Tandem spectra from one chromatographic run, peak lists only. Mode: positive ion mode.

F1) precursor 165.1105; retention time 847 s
82.0661, 103 | 97.0748, 75 | 108.0837, 68 | 119.9758, 68 | 121.0754, 100 | 122.0812, 100 |
123.0671, 71 | 124.0867, 500 | 125.0818, 218 | 125.1037, 107 | 135.0647, 89 | 136.1072, 128 |
148.0873, 111 | 165.1097, 999

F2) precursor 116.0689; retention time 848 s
74.9368, 130 | 116.0695, 999

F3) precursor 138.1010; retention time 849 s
80.9474, 120 | 96.0791, 54 | 97.0760, 71 | 118.0599, 26 | 138.1020, 999

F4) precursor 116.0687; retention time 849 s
74.9365, 117 | 92.9465, 83 | 116.0706, 999

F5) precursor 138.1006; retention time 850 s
80.9470, 64 | 96.0632, 45 | 98.0737, 50 | 110.0940, 52 | 115.9591, 38 | 116.9693, 107 |
118.9581, 43 | 119.9578, 31 | 121.0765, 109 | 123.0894, 90 | 138.1008, 999

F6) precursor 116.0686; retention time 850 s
74.9381, 61 | 92.9487, 51 | 93.9526, 61 | 116.0698, 999

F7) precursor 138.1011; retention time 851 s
80.9432, 42 | 97.0629, 64 | 98.0722, 66 | 99.0617, 88 | 116.9759, 68 | 120.0768, 56 |
138.1010, 999

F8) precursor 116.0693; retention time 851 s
92.9439, 72 | 98.0637, 108 | 116.0694, 999

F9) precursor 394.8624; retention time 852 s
90.9749, 359 | 107.9673, 162 | 140.9713, 118 | 158.9610, 280 | 190.8935, 96 | 215.1049, 123 |
226.0234, 83 | 226.1324, 92 | 226.9133, 162 | 226.9497, 999 | 260.9470, 110 | 326.8725, 114 |
393.2137, 96 | 393.3076, 127

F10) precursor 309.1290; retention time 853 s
80.9450, 91 | 90.9760, 380 | 106.9481, 91 | 107.9684, 136 | 141.0641, 66 | 142.9014, 66 |
158.9627, 173 | 240.9600, 74 | 261.1053, 66 | 267.1037, 120 | 268.0960, 70 | 307.2107, 66 |
307.2440, 78 | 309.1281, 999

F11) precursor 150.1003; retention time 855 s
80.9478, 428 | 90.9730, 43 | 107.9662, 134 | 110.0591, 90 | 111.0770, 74 | 135.0654, 60 |
150.0993, 999

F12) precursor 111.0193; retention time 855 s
82.0640, 49 | 88.0035, 358 | 89.0034, 130 | 94.0021, 99 | 97.0088, 999 | 98.0075, 161 |
100.0113, 96 | 105.0258, 83 | 106.0153, 540 | 107.0108, 125 | 109.0167, 174

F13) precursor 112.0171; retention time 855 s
88.0049, 942 | 90.0005, 260 | 97.0068, 999 | 97.0432, 227 | 98.0064, 909 | 101.0092, 219 |
102.9559, 236 | 105.0345, 146 | 105.9893, 268 | 106.0139, 788 | 107.0112, 236 | 108.1490, 276

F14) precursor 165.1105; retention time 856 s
83.0622, 97 | 119.9762, 70 | 124.0926, 188 | 125.0785, 164 | 134.9569, 80 | 146.9118, 104 |
148.0861, 247 | 149.0805, 174 | 165.1119, 999

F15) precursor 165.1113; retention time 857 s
80.9461, 128 | 83.0640, 105 | 107.9659, 49 | 115.9651, 61 | 122.0855, 82 | 123.0740, 49 |
124.0852, 105 | 125.0654, 54 | 126.0761, 87 | 146.0686, 82 | 147.0881, 92 | 148.0857, 87 |
150.0541, 51 | 165.1113, 999

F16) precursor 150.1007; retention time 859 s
80.9457, 162 | 82.9414, 54 | 108.0580, 162 | 116.9611, 66 | 124.0889, 108 | 133.0713, 141 |
134.0596, 129 | 134.0843, 124 | 135.1072, 149 | 150.1016, 999

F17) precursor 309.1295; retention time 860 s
80.9243, 84 | 82.9456, 73 | 85.0970, 76 | 87.9726, 80 | 90.9819, 124 | 170.0977, 73 |
174.9351, 76 | 175.0218, 98 | 175.9478, 73 | 187.0844, 102 | 235.0941, 105 | 249.2272, 76 |
307.2206, 109 | 309.1284, 999

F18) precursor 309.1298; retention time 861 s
80.9449, 324 | 82.9441, 78 | 90.9739, 205 | 151.9790, 100 | 174.9361, 119 | 190.9034, 96 |
228.0682, 128 | 238.8508, 91 | 268.2953, 150 | 309.1307, 999

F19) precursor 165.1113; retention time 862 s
83.0586, 45 | 107.9695, 89 | 119.9618, 68 | 121.0678, 59 | 123.0365, 68 | 123.0884, 162 |
124.0847, 251 | 125.0802, 89 | 133.0499, 61 | 138.1041, 110 | 138.9799, 91 | 147.0891, 77 |
148.0845, 59 | 165.1119, 999

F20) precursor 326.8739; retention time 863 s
90.9763, 466 | 98.9185, 80 | 123.0438, 136 | 158.9621, 999 | 183.0721, 108 | 184.0810, 89 |
184.8854, 68 | 190.8991, 213 | 190.9670, 68 | 228.8987, 99 | 233.8998, 151 | 261.8957, 176 |
279.9057, 268 | 281.9081, 74

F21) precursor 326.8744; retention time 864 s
83.0236, 84 | 90.9754, 999 | 91.9783, 63 | 107.9613, 150 | 141.9898, 90 | 158.9637, 729 |
190.8998, 111 | 209.1039, 69 | 212.8784, 75 | 217.8862, 72 | 229.0394, 63 | 231.9924, 69 |
261.9010, 180 | 280.9481, 84

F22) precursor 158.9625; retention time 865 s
90.9755, 999 | 158.9587, 272

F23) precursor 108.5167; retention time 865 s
80.9366, 526 | 88.0043, 999 | 97.0111, 683 | 98.9504, 631

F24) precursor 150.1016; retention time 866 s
80.9447, 528 | 82.9461, 157 | 110.0813, 103 | 117.0436, 80 | 124.9651, 54 | 132.0743, 100 |
133.0704, 80 | 134.0517, 65 | 139.9710, 122 | 150.1028, 999

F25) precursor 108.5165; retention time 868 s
107.9638, 294 | 108.0550, 294 | 108.0766, 999 | 108.8998, 134

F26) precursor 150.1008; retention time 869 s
80.9437, 200 | 82.9437, 69 | 90.9724, 106 | 132.0851, 90 | 133.0708, 73 | 133.9331, 98 |
134.0589, 94 | 134.0900, 102 | 150.0984, 999

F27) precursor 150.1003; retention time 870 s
80.9475, 268 | 82.9434, 78 | 90.9754, 78 | 109.0731, 122 | 123.0543, 61 | 134.0737, 183 |
150.0989, 999

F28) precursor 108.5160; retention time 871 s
99.3493, 342 | 99.5780, 999 | 99.8421, 342

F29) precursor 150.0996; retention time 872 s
80.9488, 124 | 82.9413, 121 | 91.0557, 50 | 109.0708, 63 | 132.0549, 94 | 134.0683, 85 |
150.0983, 999

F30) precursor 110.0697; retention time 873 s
81.0442, 15 | 88.0046, 75 | 94.9340, 16 | 97.0074, 15 | 98.0048, 20 | 100.0113, 13 |
106.0151, 18 | 110.0702, 999

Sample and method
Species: Citrus sinensis
Mass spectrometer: maXis 4G
Preparation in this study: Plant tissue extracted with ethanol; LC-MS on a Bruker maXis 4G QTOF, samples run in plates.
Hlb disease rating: 3
Material: Roots
Strain: Valencia
Genotype: rootstock: Swingle
Project: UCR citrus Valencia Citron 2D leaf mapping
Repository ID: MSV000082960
